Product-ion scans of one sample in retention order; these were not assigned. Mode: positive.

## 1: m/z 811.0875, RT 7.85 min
184.0726 = 0.040,
264.2683 = 0.302,
282.2783 = 0.032,
612.6057 = 0.147,
627.5849 = 0.032,
630.6173 = 0.471,
631.6200 = 0.069,
648.6285 = 0.067,
751.5781 = 0.045,
792.6701 = 1.000,
793.6719 = 0.173

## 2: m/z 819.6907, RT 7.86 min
184.0733 = 0.069,
622.6156 = 0.110,
634.5897 = 0.012,
636.6218 = 0.041,
640.6203 = 0.295,
760.6157 = 0.110,
761.5873 = 0.147,
802.6715 = 0.280,
819.6843 = 1.000

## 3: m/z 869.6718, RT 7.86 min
59.0628 = 0.041,
301.1404 = 0.593,
591.4950 = 1.000,
631.6234 = 0.066,
793.6718 = 0.188,
809.6518 = 0.137,
811.6052 = 0.090,
811.6743 = 0.058

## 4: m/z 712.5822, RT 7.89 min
293.2217 = 0.218,
311.2331 = 0.321,
339.2868 = 0.396,
365.3012 = 0.271,
367.3237 = 0.886,
385.2751 = 0.215,
387.2837 = 0.075,
389.3039 = 0.100,
413.3000 = 0.116,
439.3389 = 0.564,
453.3535 = 0.081,
467.3774 = 0.277,
523.4554 = 0.107,
537.4886 = 0.147,
565.4910 = 0.105,
645.5692 = 0.080,
677.5547 = 0.219,
695.5630 = 1.000

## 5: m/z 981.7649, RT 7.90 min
413.2668 = 0.986,
591.4949 = 0.571,
981.7728 = 1.000

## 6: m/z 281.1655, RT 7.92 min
121.0273 = 0.036,
122.0322 = 0.046,
123.0344 = 0.045,
149.0230 = 0.492,
150.0262 = 0.772,
151.0272 = 1.000,
205.0843 = 0.047,
206.0906 = 0.097,
207.0918 = 0.186,
281.1685 = 0.284

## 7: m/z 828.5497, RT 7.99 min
184.0720 = 0.048,
185.0754 = 0.005,
197.0800 = 0.009,
623.5048 = 0.008,
630.6108 = 0.010,
645.4844 = 0.110,
648.6266 = 0.072,
666.6345 = 0.154,
687.6198 = 0.007,
769.4733 = 0.164,
793.6182 = 0.020,
793.6616 = 0.009,
810.6836 = 0.010,
811.6182 = 0.006,
811.6680 = 0.008,
828.5530 = 1.000

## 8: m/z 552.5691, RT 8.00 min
83.0873 = 0.011,
135.1148 = 0.012,
203.1805 = 0.016,
264.2676 = 0.116,
268.3006 = 0.230,
282.2713 = 0.020,
282.2854 = 0.020,
284.2912 = 0.050,
284.3035 = 0.020,
286.3174 = 0.022,
494.2307 = 0.011,
517.4942 = 0.011,
534.5422 = 0.364,
535.4484 = 0.012,
535.4857 = 0.012,
535.5274 = 0.094,
535.5650 = 0.014,
552.5726 = 1.000

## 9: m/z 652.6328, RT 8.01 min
245.2240 = 0.046,
263.2362 = 0.089,
264.2647 = 0.065,
353.2697 = 0.107,
355.2857 = 0.695,
379.2855 = 0.625,
381.2969 = 0.329,
407.3148 = 0.382,
547.4662 = 0.602,
575.5056 = 0.404,
603.5665 = 0.057,
616.6260 = 0.054,
617.5240 = 0.107,
617.5557 = 0.051,
634.6260 = 0.409,
635.5687 = 0.041,
643.5346 = 0.060,
652.6309 = 1.000

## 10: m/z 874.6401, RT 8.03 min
184.0734 = 0.053,
689.6436 = 0.517,
733.6144 = 0.277,
816.6489 = 0.639,
874.6490 = 1.000

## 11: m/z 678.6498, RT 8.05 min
59.0630 = 0.064,
197.0779 = 0.026,
291.2286 = 0.017,
341.3127 = 0.016,
379.2851 = 0.108,
381.2979 = 0.147,
405.3160 = 0.015,
407.3158 = 0.094,
573.4848 = 0.156,
580.5380 = 0.049,
601.5218 = 0.037,
643.5309 = 0.038,
643.5999 = 0.013,
660.6305 = 0.017,
661.4500 = 0.093,
661.5344 = 0.070,
661.5894 = 0.016,
678.6473 = 1.000

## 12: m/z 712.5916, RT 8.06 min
293.2347 = 0.059,
311.2359 = 0.033,
367.3201 = 0.331,
385.2685 = 0.068,
425.3149 = 0.066,
439.3445 = 0.120,
475.2744 = 0.029,
551.4799 = 0.038,
565.5018 = 0.038,
565.5109 = 0.061,
565.5284 = 0.025,
577.5230 = 0.039,
643.5286 = 0.047,
677.5435 = 0.048,
677.5688 = 0.035,
695.4681 = 0.063,
695.5562 = 0.217,
712.5957 = 1.000

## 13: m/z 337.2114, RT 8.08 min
59.0633 = 1.000,
95.0839 = 0.036,
337.2157 = 0.552

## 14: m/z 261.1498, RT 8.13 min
98.9769 = 1.000,
99.9802 = 0.251,
141.0085 = 0.119,
158.9979 = 0.697,
159.0133 = 0.127,
159.0284 = 0.760,
160.0446 = 0.508,
201.0264 = 0.285,
226.1446 = 0.453

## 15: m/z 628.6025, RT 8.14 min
250.2505 = 0.014,
262.2512 = 0.156,
264.2688 = 0.073,
280.2612 = 0.026,
313.2753 = 0.019,
314.2769 = 0.022,
327.2836 = 0.014,
354.3152 = 0.016,
355.3123 = 0.016,
383.3126 = 0.015,
411.3461 = 0.063,
439.3770 = 0.034,
593.5429 = 0.140,
598.5959 = 0.016,
610.5868 = 0.069,
611.3889 = 0.015,
611.5534 = 0.019,
628.5963 = 1.000

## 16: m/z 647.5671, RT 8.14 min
262.2535 = 0.113,
263.2529 = 0.085,
264.2698 = 0.056,
265.2706 = 0.034,
611.5935 = 0.073,
629.6030 = 1.000,
647.5659 = 0.602

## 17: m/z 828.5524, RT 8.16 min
264.2687 = 0.121,
618.6178 = 0.084,
630.6183 = 0.379,
632.6336 = 0.058,
648.6290 = 0.513,
666.6392 = 0.062,
810.6808 = 1.000,
828.5485 = 0.090

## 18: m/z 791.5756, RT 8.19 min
129.1039 = 0.039,
184.0730 = 0.830,
185.0740 = 0.124,
186.0794 = 0.079,
197.0833 = 0.042,
308.3058 = 0.046,
494.3908 = 0.044,
605.5521 = 0.061,
606.5538 = 0.484,
649.5177 = 0.114,
649.5452 = 0.046,
650.5187 = 1.000,
733.5698 = 0.097,
789.0587 = 0.065

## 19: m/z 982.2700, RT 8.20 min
223.0628 = 0.073,
267.0023 = 0.073,
281.0510 = 0.173,
297.0870 = 0.134,
341.0122 = 0.205,
341.0321 = 0.070,
355.0689 = 0.855,
371.1008 = 1.000,
429.0851 = 0.508,
445.1187 = 0.655,
503.1064 = 0.133,
519.1400 = 0.216,
922.6194 = 0.079,
979.1152 = 0.054

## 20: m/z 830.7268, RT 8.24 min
184.0724 = 0.111,
197.0796 = 0.065,
264.2681 = 0.044,
265.2723 = 0.038,
631.6188 = 0.044,
632.6238 = 0.185,
634.6432 = 0.033,
647.4945 = 0.061,
648.6290 = 0.040,
649.6312 = 0.073,
650.6352 = 0.310,
668.6536 = 0.137,
771.4907 = 0.079,
812.6873 = 1.000

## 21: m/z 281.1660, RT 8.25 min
121.0293 = 0.031,
122.0317 = 0.056,
149.0232 = 0.521,
150.0257 = 0.906,
151.0281 = 1.000,
206.0862 = 0.088,
207.0919 = 0.184,
281.1629 = 0.314

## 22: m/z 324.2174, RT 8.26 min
85.1046 = 0.018,
149.0256 = 0.344,
205.0810 = 0.200,
241.1779 = 0.015,
247.1435 = 0.046,
279.1602 = 0.250,
289.1728 = 0.066,
306.2103 = 0.068,
307.2188 = 0.034,
324.2147 = 1.000

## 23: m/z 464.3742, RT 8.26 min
74.0980 = 0.729,
149.0214 = 0.026,
377.2576 = 0.027,
382.4111 = 0.041,
429.3535 = 0.058,
431.0925 = 0.029,
447.1131 = 0.060,
464.3778 = 1.000

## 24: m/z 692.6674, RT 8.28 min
59.0622 = 0.077,
301.1409 = 0.114,
302.1440 = 0.069,
395.3100 = 0.030,
413.2650 = 0.210,
414.2671 = 0.346,
421.3195 = 0.023,
421.3349 = 0.020,
573.4860 = 0.044,
577.5143 = 0.069,
616.6050 = 0.032,
634.6055 = 0.013,
657.5782 = 0.024,
657.6216 = 0.016,
675.4994 = 0.020,
675.5944 = 0.028,
675.6476 = 0.018,
692.6635 = 1.000

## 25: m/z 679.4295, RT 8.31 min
59.0627 = 0.038,
399.1133 = 0.037,
455.1814 = 0.134,
511.2451 = 1.000,
567.3108 = 0.449,
620.5123 = 0.064,
623.3681 = 0.289,
623.4036 = 0.052,
644.5543 = 0.054,
644.5927 = 0.088,
662.4471 = 0.084,
679.4256 = 0.685

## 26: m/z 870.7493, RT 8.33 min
59.0629 = 0.029,
264.2683 = 0.023,
614.6252 = 0.018,
632.6332 = 0.111,
650.6483 = 0.018,
794.6875 = 0.275,
812.6989 = 0.083,
867.9749 = 0.010,
870.7495 = 1.000

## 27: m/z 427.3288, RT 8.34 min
71.0823 = 0.017,
105.0276 = 0.040,
121.0967 = 0.022,
162.9447 = 0.107,
185.1160 = 0.147,
222.0132 = 0.029,
264.2653 = 0.128,
315.2530 = 0.052,
383.2053 = 0.077,
418.3196 = 0.439,
427.3274 = 1.000

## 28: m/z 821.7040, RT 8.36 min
184.0727 = 0.012,
608.6277 = 0.006,
632.6301 = 0.007,
638.6406 = 0.054,
762.6282 = 0.191,
763.5978 = 0.026,
819.0820 = 0.006,
821.7060 = 1.000

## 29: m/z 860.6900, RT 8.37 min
184.0731 = 0.021,
207.9953 = 0.007,
387.2897 = 0.008,
663.6293 = 0.011,
675.5368 = 0.007,
675.6318 = 0.059,
675.6676 = 0.005,
677.5316 = 0.015,
757.5657 = 0.008,
760.5760 = 0.008,
800.5206 = 0.006,
801.5331 = 0.025,
802.6619 = 0.123,
815.7177 = 0.006,
825.6993 = 0.038,
843.6946 = 0.018,
843.7336 = 0.018,
860.6848 = 1.000

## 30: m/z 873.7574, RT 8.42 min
184.0725 = 0.124,
653.6594 = 0.044,
688.6328 = 0.094,
694.6744 = 0.035,
815.6937 = 1.000,
856.7435 = 0.040

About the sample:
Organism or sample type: Mus musculus
Health: muscular dystrophy model
Method: positive mode
Material: tibialis anterior skeletal muscle
Genotype: mdx/mTR mutant
Data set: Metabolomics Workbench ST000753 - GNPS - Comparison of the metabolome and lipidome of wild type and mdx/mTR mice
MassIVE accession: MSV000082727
